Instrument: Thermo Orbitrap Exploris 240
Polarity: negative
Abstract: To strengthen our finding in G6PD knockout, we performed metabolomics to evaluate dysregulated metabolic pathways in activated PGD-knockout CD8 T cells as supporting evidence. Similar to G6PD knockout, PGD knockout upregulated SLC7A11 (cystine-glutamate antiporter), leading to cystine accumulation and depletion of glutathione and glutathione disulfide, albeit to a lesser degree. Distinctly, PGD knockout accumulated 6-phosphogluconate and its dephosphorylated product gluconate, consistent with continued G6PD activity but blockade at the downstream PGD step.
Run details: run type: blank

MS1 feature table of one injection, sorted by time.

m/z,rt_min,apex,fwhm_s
193.026,16.41,6.6e3,9
302.969,16.41,5.6e3,41
261.098,16.41,5.3e3,19
239.077,16.44,5.9e3,9
252.916,16.46,1.7e4,147
435.813,16.46,6.3e3,31
354.845,16.49,6.2e3,26
316.884,16.49,6.2e3,30
436.864,16.51,5.5e3,57
96.976,16.54,1.3e4,28
339.914,16.54,6.4e3,65
103.040,16.56,5.5e4,9
124.040,16.56,5.0e4,8
214.880,16.56,6.2e3,17
219.051,16.56,4.4e3,16
340.875,16.56,4.0e3,18
282.958,16.59,1.5e4,74
178.903,16.59,4.3e3,19
192.955,16.62,1.7e4,57
234.906,16.62,8.5e3,30
96.971,16.64,3.4e4,22
194.903,16.64,2.9e4,18
247.083,16.64,4.7e3,49
148.965,16.67,5.4e3,19
230.925,16.67,5.2e3,34
292.869,16.67,4.5e3,14
470.834,16.67,4.3e3,6
312.903,16.70,4.8e3,19
110.976,16.72,4.2e3,19
428.837,16.75,4.9e3,19
311.169,16.78,5.4e3,59
261.135,16.78,4.4e3,55
299.972,16.80,4.3e3,14
142.996,16.83,5.0e3,75
259.954,16.83,4.2e3,14
283.029,16.86,5.6e3,66
246.981,16.86,5.5e3,66
96.977,16.88,2.3e4,18
265.148,16.88,5.0e3,34
394.904,16.91,4.4e3,10
174.942,16.94,1.5e4,46
94.979,16.94,1.1e4,115
354.846,16.94,5.1e3,8
172.953,16.94,4.9e3,116
174.953,16.96,2.1e4,51
316.889,16.96,8.2e3,42
262.953,16.96,5.5e3,162
270.976,16.96,3.7e3,32
94.983,17.02,1.1e4,21
194.902,17.02,9.0e3,19
362.933,17.02,5.7e3,91
294.971,17.02,4.8e3,108
254.907,17.02,4.4e3,8
223.028,17.02,4.4e3,21
96.977,17.04,2.1e4,32
312.903,17.04,5.4e3,18
143.021,17.04,5.3e3,43
158.925,17.04,4.3e3,10
292.946,17.04,4.3e3,39
250.982,17.04,4.1e3,13
125.900,17.07,3.9e4,19
223.020,17.07,5.6e3,63
380.879,17.07,4.2e3,16
138.988,17.07,3.8e3,6
201.021,17.10,9.5e3,194
438.912,17.10,5.6e3,37
239.129,17.10,4.2e3,29
146.046,17.10,4.0e3,36
114.936,17.12,6.9e4,39
257.015,17.15,6.6e3,76
360.868,17.15,4.9e3,83
247.083,17.15,4.8e3,46
277.895,17.15,3.7e3,21
227.691,17.18,1.9e4,36
194.914,17.18,5.2e3,49
280.998,17.18,4.8e3,27
348.933,17.18,4.5e3,31
252.936,17.18,4.1e3,8
234.906,17.20,9.6e3,62
96.984,17.20,5.3e3,66
312.903,17.20,4.9e3,15
333.899,17.20,4.7e3,54
136.962,17.20,4.7e3,42
278.997,17.23,5.8e3,70
224.916,17.23,5.8e3,49
206.075,17.23,4.3e3,15
418.835,17.26,4.7e3,37
487.855,17.26,4.2e3,16
144.976,17.26,3.6e3,23
254.961,17.29,1.6e4,80
254.907,17.29,4.9e3,7
302.969,17.29,4.6e3,20
235.182,17.29,4.4e3,19
219.051,17.29,4.4e3,23
347.170,17.31,4.0e3,34
335.172,17.34,5.5e3,160
378.944,17.34,4.8e3,13
215.015,17.34,3.4e3,16
125.900,17.37,4.4e4,19
266.079,17.37,5.3e3,82
285.020,17.37,5.1e3,102
193.027,17.37,4.1e3,20
177.092,17.37,3.8e3,32
380.879,17.37,3.6e3,20
172.963,17.39,5.4e3,18
440.901,17.39,4.4e3,36
239.129,17.45,4.1e3,13
245.103,17.48,5.7e3,165
143.021,17.48,4.6e3,18
295.086,17.48,3.7e3,13
204.971,17.50,8.9e3,115
178.984,17.50,4.0e3,8
91.031,17.53,5.6e3,7
118.005,17.56,4.1e3,12
121.014,17.58,5.4e3,85
206.075,17.58,4.8e3,13
318.877,17.61,4.3e3,8
194.912,17.64,1.2e4,201
141.021,17.64,6.1e3,44
312.903,17.64,6.0e3,23
340.883,17.64,4.6e3,21
498.802,17.64,3.9e3,10
143.916,17.67,4.9e3,28
294.906,17.67,4.7e3,49
391.196,17.67,4.5e3,55
435.812,17.67,4.0e3,13
114.936,17.69,5.7e4,43
194.900,17.69,1.0e4,36
234.906,17.69,9.9e3,36
188.939,17.69,8.9e3,151
159.009,17.69,6.2e3,127
205.160,17.69,6.2e3,50
203.092,17.69,6.0e3,137
156.944,17.69,6.0e3,65
137.028,17.69,5.2e3,63
428.838,17.69,4.6e3,26
276.877,17.69,4.3e3,12
436.820,17.72,6.7e3,182
254.907,17.72,6.3e3,18
230.925,17.72,5.3e3,28
394.904,17.72,4.2e3,36
96.977,17.75,2.4e4,43
219.051,17.75,4.1e3,24
316.889,17.78,6.3e3,59
312.903,17.78,5.7e3,23
158.925,17.78,5.0e3,60
161.082,17.78,4.4e3,10
87.009,17.80,8.9e4,8
127.001,17.80,6.3e4,8
117.056,17.80,4.6e4,5
117.019,17.80,4.4e4,6
131.071,17.80,3.3e4,6
143.035,17.80,2.7e4,6
177.040,17.80,2.5e4,6
269.212,17.80,2.5e4,8
213.149,17.80,2.2e4,6
185.118,17.80,2.1e4,11
135.045,17.80,2.0e4,8
219.087,17.80,1.8e4,15
192.059,17.80,1.6e4,10
199.134,17.80,1.4e4,8
239.129,17.80,1.3e4,6
112.040,17.80,1.3e4,10
170.082,17.80,1.2e4,13
71.014,17.80,1.1e4,15
201.113,17.80,1.1e4,11
150.002,17.80,8.0e3,338
201.071,17.80,6.4e3,13
88.040,17.83,8.7e4,10
128.035,17.83,7.7e4,10
74.025,17.83,2.6e4,10
227.693,17.83,2.0e4,24
174.953,17.83,1.7e4,21
238.093,17.83,1.6e4,15
296.895,17.83,4.1e3,15
309.102,17.83,3.3e3,11
202.079,17.86,6.3e4,8
380.879,17.86,4.1e3,11
158.127,17.94,3.7e3,15
347.170,17.94,3.5e3,17
261.098,17.96,5.4e3,155
339.914,17.96,4.1e3,33
234.907,17.99,9.5e3,15
118.952,17.99,5.6e3,15
452.823,18.02,6.7e3,123
132.868,18.02,3.6e3,17
314.876,18.05,6.7e3,8
143.021,18.05,4.0e3,31
428.838,18.07,4.6e3,23
470.834,18.07,4.3e3,61
432.915,18.10,7.0e3,193
312.973,18.10,5.7e3,99
196.951,18.10,5.5e3,58
292.870,18.10,4.3e3,26
307.086,18.10,3.8e3,12
193.027,18.13,5.3e3,103
312.903,18.13,5.3e3,26
141.015,18.19,1.6e4,7
284.920,18.19,5.7e3,202
112.040,18.19,3.6e3,19
